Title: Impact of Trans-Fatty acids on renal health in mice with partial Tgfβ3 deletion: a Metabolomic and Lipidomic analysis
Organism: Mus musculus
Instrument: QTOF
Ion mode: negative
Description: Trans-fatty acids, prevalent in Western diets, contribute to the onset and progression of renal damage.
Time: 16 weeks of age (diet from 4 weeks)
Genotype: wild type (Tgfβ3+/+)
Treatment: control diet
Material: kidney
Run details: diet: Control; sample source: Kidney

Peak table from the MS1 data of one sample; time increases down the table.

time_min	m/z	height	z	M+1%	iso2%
30.06	804.069	1.6e3	-	-	-
30.06	303.914	1.1e3	-	-	-
30.06	412.893	9.9e2	-	-	-
30.08	254.936	3.4e3	-	-	-
30.10	607.039	1.3e3	-	-	-
30.10	84.939	1.2e3	-	-	-
30.11	236.928	1.4e3	-	-	-
30.11	184.921	1.1e3	-	-	-
30.11	484.821	1.0e3	-	-	-
30.15	446.905	1.2e3	-	-	-
30.16	444.012	1.1e3	-	-	-
30.16	191.001	1.1e3	-	-	-
30.16	291.886	1.0e3	-	-	-
30.18	350.860	1.9e3	-	-	-
30.18	219.951	1.6e3	-	-	-
30.18	306.861	1.2e3	-	-	-
30.20	147.011	1.7e3	-	-	-
30.20	412.892	1.2e3	-	-	-
30.21	258.983	1.3e3	-	-	-
30.21	296.991	1.3e3	-	-	-
30.23	447.974	2.8e3	-	-	-
30.23	216.873	1.1e3	-	-	-
30.23	742.954	1.0e3	-	-	-
30.26	365.889	1.3e3	-	-	-
30.26	88.934	1.0e3	-	-	-
30.26	398.912	9.9e2	-	-	-
30.26	393.894	9.9e2	-	-	-
30.28	276.899	1.4e3	-	-	-
30.28	289.905	1.0e3	-	-	-
30.28	56.964	1.0e3	-	-	-
30.30	257.919	1.2e3	-	-	-
30.30	337.205	1.1e3	-	-	-
30.30	200.987	1.0e3	-	-	-
30.31	451.969	1.4e3	-	-	-
30.31	954.103	1.2e3	-	-	-
30.31	556.813	1.2e3	-	-	-
30.31	255.940	1.0e3	-	-	-
30.31	520.907	9.9e2	-	-	-
30.31	470.842	9.8e2	-	-	-
30.33	178.951	1.6e3	-	-	-
30.33	596.009	1.5e3	-	-	-
30.33	448.975	1.2e3	-	-	-
30.33	157.931	9.9e2	-	-	-
30.36	303.861	1.3e3	-	-	-
30.36	688.762	1.1e3	-	-	-
30.36	530.865	1.1e3	-	-	-
30.38	532.020	3.7e3	-	-	-
30.38	116.986	1.6e3	-	-	-
30.38	392.883	1.3e3	-	-	-
30.40	215.866	1.9e3	-	-	-
30.40	224.907	1.8e3	-	-	-
30.40	534.018	1.2e3	-	-	-
30.40	61.989	1.1e3	-	-	-
30.40	184.921	1.1e3	-	-	-
30.41	160.976	2.0e3	-	-	-
30.43	219.966	2.1e3	-	-	-
30.43	754.076	1.4e3	-	-	-
30.43	96.939	1.3e3	-	-	-
30.43	455.793	1.2e3	-	-	-
30.43	367.902	1.1e3	-	-	-
30.43	170.911	1.1e3	-	-	-
30.43	726.099	1.0e3	-	-	-
30.43	173.909	1.0e3	-	-	-
30.45	138.907	2.6e3	-	-	-
30.45	656.032	1.3e3	-	-	-
30.45	236.928	1.3e3	-	-	-
30.45	128.932	1.1e3	-	-	-
30.45	291.881	1.0e3	-	-	-
30.46	337.871	1.0e3	-	-	-
30.46	225.026	1.0e3	-	-	-
30.46	205.985	1.0e3	-	-	-
30.48	312.172	1.2e3	-	-	-
30.48	494.872	1.1e3	-	-	-
30.50	225.897	1.3e3	-	-	-
30.50	56.944	1.2e3	-	-	-
30.50	311.962	1.1e3	-	-	-
30.50	94.995	1.0e3	-	-	-
30.50	398.881	1.0e3	-	-	-
30.51	606.038	2.7e3	-	-	-
30.51	152.899	1.7e3	-	-	-
30.53	166.923	1.2e3	-	-	-
30.53	508.875	1.1e3	-	-	-
30.53	303.914	1.1e3	-	-	-
30.53	218.985	1.1e3	-	-	-
30.53	181.992	9.9e2	-	-	-
30.55	952.106	1.2e3	-	-	-
30.56	201.893	1.4e3	-	-	-
30.56	465.919	1.3e3	-	-	-
30.56	57.962	1.1e3	-	-	-
30.58	476.830	1.2e3	-	-	-
30.58	217.952	1.1e3	-	-	-
30.58	119.932	1.1e3	-	-	-
30.60	552.795	1.0e3	-	-	-
30.60	393.895	9.9e2	-	-	-
30.60	141.888	9.8e2	-	-	-
30.61	211.918	2.4e3	-	-	-
30.61	160.976	1.7e3	-	-	-
30.61	233.946	1.3e3	-	-	-
30.63	233.930	1.2e3	-	-	-
30.63	582.010	1.0e3	-	-	-
30.65	321.893	1.4e3	-	-	-
30.65	148.950	1.0e3	-	-	-
30.66	505.803	1.7e3	-	-	-
30.66	589.763	1.2e3	-	-	-
30.66	660.819	1.0e3	-	-	-
30.66	184.921	1.0e3	-	-	-
30.70	370.003	2.3e3	-	-	-
30.70	339.988	2.2e3	-	-	-
30.70	216.872	1.0e3	-	-	-
30.71	295.990	1.7e3	-	-	-
30.71	730.050	1.5e3	-	-	-
30.73	595.966	1.0e3	-	-	-
30.73	604.799	1.0e3	-	-	-
30.75	363.927	1.0e3	-	-	-
30.76	278.908	1.3e3	-	-	-
30.76	121.030	1.2e3	-	-	-
30.78	521.991	1.9e3	-	-	-
30.80	418.848	1.1e3	-	-	-
30.80	94.995	1.1e3	-	-	-
30.81	470.840	9.9e2	-	-	-
30.83	219.951	1.7e3	-	-	-
30.83	340.985	1.3e3	-	-	-
30.83	194.951	1.0e3	-	-	-
30.83	598.006	9.8e2	-	-	-
30.85	523.775	1.2e3	-	-	-
30.85	805.069	1.1e3	-	-	-
30.86	56.944	1.2e3	-	-	-
30.86	276.894	1.1e3	-	-	-
30.86	953.106	9.9e2	-	-	-
30.86	670.779	9.8e2	-	-	-
30.88	879.088	1.2e3	-	-	-
30.88	128.932	1.2e3	-	-	-
30.88	294.885	1.1e3	-	-	-
30.88	84.939	1.1e3	-	-	-
30.88	478.823	1.0e3	-	-	-
30.90	191.950	2.8e3	-	-	-
30.90	652.081	1.0e3	-	-	-
30.91	255.010	1.9e3	-	-	-
30.91	353.202	1.5e3	-	-	-
30.91	308.907	1.0e3	-	-	-
30.91	330.894	1.0e3	-	-	-
30.93	328.980	1.6e3	-	-	-
30.93	291.884	1.3e3	-	-	-
30.95	255.940	1.1e3	-	-	-
30.95	239.947	1.1e3	-	-	-
30.96	256.934	1.9e3	-	-	-
30.96	494.872	9.9e2	-	-	-
30.98	880.084	1.2e3	-	-	-
30.98	266.152	1.1e3	-	-	-
31.00	172.867	2.4e3	-	-	-
31.00	591.769	1.2e3	-	-	-
31.01	449.970	1.8e3	-	-	-
31.01	824.945	1.1e3	-	-	-
31.03	1047.936	1.6e3	-	-	-
31.03	321.893	1.3e3	-	-	-
31.03	173.909	1.2e3	-	-	-
31.03	392.887	1.1e3	-	-	-
31.05	311.960	9.9e2	-	-	-
31.05	157.931	9.8e2	-	-	-
31.06	355.029	2.8e3	-	-	-
31.06	482.814	1.9e3	-	-	-
31.06	460.000	1.8e3	-	-	-
31.06	219.951	1.7e3	-	-	-
31.10	448.974	1.2e3	-	-	-
31.10	290.933	1.1e3	-	-	-
31.10	598.007	1.0e3	-	-	-
31.11	680.057	1.7e3	-	-	-
31.11	236.948	1.3e3	-	-	-
31.11	221.025	1.2e3	-	-	-
31.11	523.989	1.1e3	-	-	-
31.11	306.861	1.0e3	-	-	-
31.13	204.891	1.1e3	-	-	-
31.13	198.894	1.1e3	-	-	-
31.13	454.851	9.8e2	-	-	-
31.13	452.848	9.8e2	-	-	-
31.15	194.897	1.5e3	-	-	-
31.15	602.794	1.1e3	-	-	-
31.16	148.954	1.2e3	-	-	-
31.16	426.892	1.0e3	-	-	-
31.18	488.830	1.9e3	-	-	-
31.18	339.875	1.6e3	-	-	-
31.18	225.915	1.2e3	-	-	-
31.18	444.016	1.1e3	-	-	-
31.18	377.947	1.1e3	-	-	-
31.18	151.893	1.0e3	-	-	-
31.20	310.859	1.6e3	-	-	-
31.20	376.950	1.3e3	-	-	-
31.20	233.930	1.2e3	-	-	-
31.20	278.910	1.1e3	-	-	-
31.21	308.860	1.9e3	-	-	-
31.21	686.764	1.0e3	-	-	-
31.21	61.989	9.9e2	-	-	-
31.23	393.895	1.1e3	-	-	-
31.23	552.794	1.0e3	-	-	-
31.25	166.994	2.6e3	-	-	-
31.25	181.992	1.0e3	-	-	-
31.25	444.011	1.0e3	-	-	-
31.25	352.924	1.0e3	-	-	-
31.25	257.918	9.9e2	-	-	-
31.26	278.905	9.8e2	-	-	-
31.28	236.947	1.1e3	-	-	-
31.31	305.914	1.3e3	-	-	-
31.31	328.846	1.1e3	-	-	-
31.31	344.861	1.1e3	-	-	-
31.31	741.081	1.1e3	-	-	-
31.31	608.037	1.0e3	-	-	-
31.33	152.978	1.0e3	-	-	-
31.35	366.906	2.5e3	-	-	-
31.35	219.951	1.5e3	-	-	-
31.35	201.893	1.1e3	-	-	-
31.36	351.907	1.3e3	-	-	-
31.36	195.948	1.3e3	-	-	-
31.36	96.939	1.2e3	-	-	-
31.36	293.878	1.1e3	-	-	-
31.36	297.901	1.1e3	-	-	-
31.36	137.873	1.1e3	-	-	-
31.38	191.950	2.8e3	-	-	-
31.38	233.942	1.3e3	-	-	-
31.38	681.058	1.2e3	-	-	-
31.38	164.837	1.1e3	-	-	-
31.38	278.909	1.1e3	-	-	-
31.40	130.888	3.0e3	-	-	-
31.40	874.941	1.1e3	-	-	-
31.40	205.985	1.0e3	-	-	-
31.43	117.936	1.3e3	-	-	-
31.43	418.847	1.1e3	-	-	-
31.43	203.890	1.0e3	-	-	-
31.45	330.896	1.1e3	-	-	-
31.45	233.940	1.1e3	-	-	-
31.45	386.982	1.0e3	-	-	-
31.45	824.945	1.0e3	-	-	-
31.46	248.884	1.6e3	-	-	-
31.46	276.899	1.3e3	-	-	-
31.46	342.850	1.2e3	-	-	-
31.46	218.985	1.2e3	-	-	-
31.48	57.961	1.4e3	-	-	-
31.48	128.933	1.3e3	-	-	-
31.48	484.828	1.2e3	-	-	-
31.48	508.874	1.0e3	-	-	-
31.50	221.025	1.2e3	-	-	-
31.50	950.945	1.1e3	-	-	-
31.51	178.977	1.2e3	-	-	-
31.53	489.827	1.4e3	-	-	-
31.53	134.988	1.3e3	-	-	-
31.53	267.934	1.2e3	-	-	-
31.53	465.918	1.0e3	-	-	-
31.55	123.005	1.9e3	-	-	-
31.55	404.853	1.4e3	-	-	-
31.56	184.921	1.3e3	-	-	-
31.56	376.949	1.1e3	-	-	-
31.60	365.889	1.3e3	-	-	-
31.60	121.029	1.1e3	-	-	-
31.60	828.094	1.0e3	-	-	-
31.61	618.781	1.2e3	-	-	-
31.61	731.050	1.1e3	-	-	-
31.61	393.172	1.1e3	-	-	-
31.63	806.065	1.4e3	-	-	-
31.63	233.930	1.3e3	-	-	-
31.63	148.950	1.2e3	-	-	-
31.63	200.987	1.1e3	-	-	-
31.63	337.872	1.1e3	-	-	-
31.63	439.819	1.0e3	-	-	-
31.65	92.902	1.5e3	-	-	-
31.65	392.883	1.3e3	-	-	-
31.65	523.989	1.2e3	-	-	-
31.66	470.843	1.1e3	-	-	-
31.68	57.951	3.3e3	-	-	-
31.68	97.946	1.1e3	-	-	-
31.70	421.840	1.9e3	-	-	-
31.70	573.790	1.4e3	-	-	-
31.70	166.866	1.4e3	-	-	-
31.70	329.959	1.1e3	-	-	-
31.70	255.940	1.1e3	-	-	-
31.70	178.993	1.0e3	-	-	-
31.70	480.815	1.0e3	-	-	-
31.71	329.029	2.0e3	-	-	-
31.71	494.874	1.1e3	-	-	-
31.71	508.874	1.1e3	-	-	-
31.71	448.974	1.1e3	-	-	-
31.73	119.932	1.3e3	-	-	-
31.73	303.914	1.2e3	-	-	-
31.73	411.881	1.0e3	-	-	-
31.75	136.863	1.7e3	-	-	-
31.76	367.903	1.1e3	-	-	-
31.76	98.939	1.1e3	-	-	-
31.76	352.924	1.1e3	-	-	-
31.78	178.978	1.4e3	-	-	-
31.78	236.928	1.3e3	-	-	-
31.78	56.964	1.2e3	-	-	-
31.78	151.893	1.1e3	-	-	-
31.80	124.931	9.8e2	-	-	-
31.83	740.080	1.5e3	1	58	-
31.83	556.815	1.1e3	-	-	-
31.85	225.026	1.1e3	-	-	-
31.85	297.901	1.1e3	-	-	-
31.86	950.946	1.1e3	-	-	-
31.88	233.945	1.2e3	-	-	-
31.90	608.037	1.1e3	-	-	-
31.91	624.799	1.2e3	-	-	-
31.91	205.985	1.0e3	-	-	-
31.95	888.116	1.4e3	-	-	-
31.96	305.862	1.6e3	-	-	-
31.96	726.098	9.9e2	-	-	-
31.98	235.999	2.4e3	-	-	-
32.01	446.905	1.0e3	-	-	-
32.03	874.940	1.0e3	-	-	-
32.03	392.887	9.9e2	-	-	-
32.06	962.135	1.3e3	-	-	-
32.06	91.022	1.3e3	-	-	-
32.06	1036.153	1.2e3	-	-	-
32.06	312.172	1.0e3	-	-	-
32.08	371.900	1.2e3	-	-	-
32.10	118.980	2.5e3	-	-	-
32.11	191.001	1.4e3	-	-	-
32.13	666.837	1.6e3	-	-	-
32.13	582.878	9.9e2	-	-	-
32.15	439.888	1.1e3	-	-	-
32.15	460.213	1.0e3	-	-	-
32.16	258.983	1.1e3	-	-	-
32.16	656.883	1.0e3	-	-	-
32.16	233.931	1.0e3	-	-	-
32.16	474.192	1.0e3	-	-	-
32.16	802.810	1.0e3	-	-	-
32.18	520.909	1.7e3	-	-	-
32.20	452.921	1.7e3	-	-	-
32.21	384.935	2.2e3	-	-	-
32.23	806.979	9.9e2	-	-	-
32.25	968.004	3.2e3	-	-	-
32.26	196.921	1.1e3	-	-	-
32.28	262.911	1.2e3	-	-	-
32.30	148.941	1.4e3	-	-	-
32.30	588.896	1.2e3	-	-	-
32.31	462.879	2.6e3	-	-	-
32.31	598.851	1.7e3	-	-	-
32.31	464.878	1.3e3	-	-	-
32.31	734.823	1.2e3	-	-	-
32.31	532.866	1.2e3	-	-	-
32.31	600.851	9.9e2	-	-	-
32.33	330.898	2.3e3	-	-	-
32.33	680.793	1.3e3	-	-	-
32.33	395.897	1.1e3	-	-	-
32.35	396.891	3.7e3	-	-	-
32.35	812.765	1.0e3	-	-	-
32.38	476.831	2.2e3	-	-	-
32.38	398.886	2.0e3	-	-	-
32.38	458.861	1.4e3	-	-	-
32.38	344.859	1.1e3	-	-	-
32.38	466.875	9.8e2	-	-	-
32.40	676.794	1.8e3	-	-	-
32.40	748.779	1.2e3	-	-	-
32.41	678.794	1.5e3	-	-	-
32.41	744.781	1.3e3	-	-	-
32.41	826.725	1.0e3	-	-	-
32.43	376.927	1.1e3	-	-	-
32.46	147.893	1.2e3	-	-	-
32.46	393.894	1.2e3	-	-	-
32.46	174.998	1.1e3	-	-	-
32.48	106.926	1.4e3	-	-	-
32.48	88.945	1.2e3	-	-	-
32.48	814.767	9.9e2	-	-	-
32.50	542.822	2.5e3	1	26	70
32.50	610.808	1.8e3	-	-	-
32.50	408.843	1.4e3	-	-	-
32.50	746.782	1.3e3	-	-	-
32.50	175.910	1.3e3	-	-	-
32.50	172.909	1.2e3	-	-	-
32.50	136.894	1.1e3	-	-	-
32.50	132.934	1.0e3	-	-	-
32.51	474.835	3.3e3	1	26	-
32.51	130.941	3.3e3	-	-	-
32.51	194.924	2.9e3	-	-	-
32.51	260.916	2.2e3	-	-	-
32.51	756.740	1.2e3	-	-	-
32.51	480.821	9.9e2	-	-	-
32.53	622.765	1.3e3	-	-	-
32.53	232.892	1.2e3	-	-	-
32.53	690.752	1.2e3	-	-	-
32.55	326.877	1.5e3	-	-	-
32.55	148.940	1.5e3	-	-	-
32.55	612.805	1.3e3	-	-	-
32.56	328.876	1.1e3	-	-	-
32.56	758.736	1.0e3	-	-	-
32.58	188.946	2.4e3	-	-	-
32.58	56.964	1.1e3	-	-	-
32.58	826.956	1.1e3	-	-	-
32.58	173.963	1.0e3	-	-	-
32.60	324.883	3.4e3	-	-	-
32.60	188.933	3.0e3	-	-	-
32.60	608.807	1.8e3	-	-	-
32.60	1036.992	1.6e3	-	-	-
32.60	471.837	1.4e3	-	-	-
32.60	618.773	1.4e3	-	-	-
32.60	483.856	1.3e3	-	-	-
32.60	353.899	1.2e3	-	-	-
32.60	686.748	1.2e3	-	-	-
32.60	688.755	1.1e3	-	-	-
32.61	540.820	2.6e3	-	-	-
32.61	404.848	2.3e3	-	-	-
32.61	620.777	1.5e3	-	-	-
32.61	670.778	1.5e3	-	-	-
